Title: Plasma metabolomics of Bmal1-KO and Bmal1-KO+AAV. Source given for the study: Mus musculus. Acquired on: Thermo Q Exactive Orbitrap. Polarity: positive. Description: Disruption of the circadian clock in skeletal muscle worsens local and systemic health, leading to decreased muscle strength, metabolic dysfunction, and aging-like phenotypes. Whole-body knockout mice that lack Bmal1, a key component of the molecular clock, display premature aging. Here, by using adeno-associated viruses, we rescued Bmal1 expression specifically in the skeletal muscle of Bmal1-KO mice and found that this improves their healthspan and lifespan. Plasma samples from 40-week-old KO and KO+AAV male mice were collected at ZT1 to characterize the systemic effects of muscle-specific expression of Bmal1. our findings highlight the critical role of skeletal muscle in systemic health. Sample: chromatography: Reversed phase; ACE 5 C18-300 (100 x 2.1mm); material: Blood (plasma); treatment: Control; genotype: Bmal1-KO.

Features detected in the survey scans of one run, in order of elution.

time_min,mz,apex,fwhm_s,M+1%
0.86,354.908,2.4e5,2,-
0.86,397.035,2.3e5,2,-
0.86,146.165,1.7e5,2,-
0.86,490.792,1.5e5,2,-
0.86,160.048,1.5e5,2,-
0.87,278.944,6.9e5,3,-
0.87,247.042,6.7e5,3,-
0.87,161.091,5.3e5,2,-
0.87,217.107,3.4e5,12,-
0.87,352.876,1.7e5,2,-
0.87,160.096,1.6e5,3,-
0.87,261.976,1.3e5,3,-
0.87,412.866,1.1e5,2,-
0.87,137.059,1.8e5,3,-
0.87,253.179,1.2e5,3,-
0.87,486.798,1.1e5,3,-
0.87,338.154,2.1e5,3,-
0.87,155.044,1.6e5,2,-
0.88,191.102,2.5e5,3,-
0.88,255.044,2.2e5,2,-
0.88,105.104,5.0e5,3,-
0.88,247.089,1.9e5,2,-
0.88,115.087,1.4e5,2,-
0.88,222.019,1.2e5,1,-
0.88,215.016,2.2e5,3,-
0.88,304.971,2.2e5,2,-
0.88,206.045,2.1e5,2,-
0.88,329.143,1.4e5,2,-
0.88,176.066,1.3e5,2,-
0.88,148.039,1.1e5,2,-
0.89,245.015,8.9e5,3,5
0.89,351.125,8.4e5,2,13
0.89,165.075,6.6e5,3,-
0.89,81.034,4.5e5,3,-
0.89,302.974,2.9e5,3,-
0.89,225.107,2.7e5,2,-
0.89,327.128,1.7e5,2,-
0.89,204.086,1.3e5,3,-
0.89,192.046,1.2e5,1,-
0.89,147.065,2.4e5,3,-
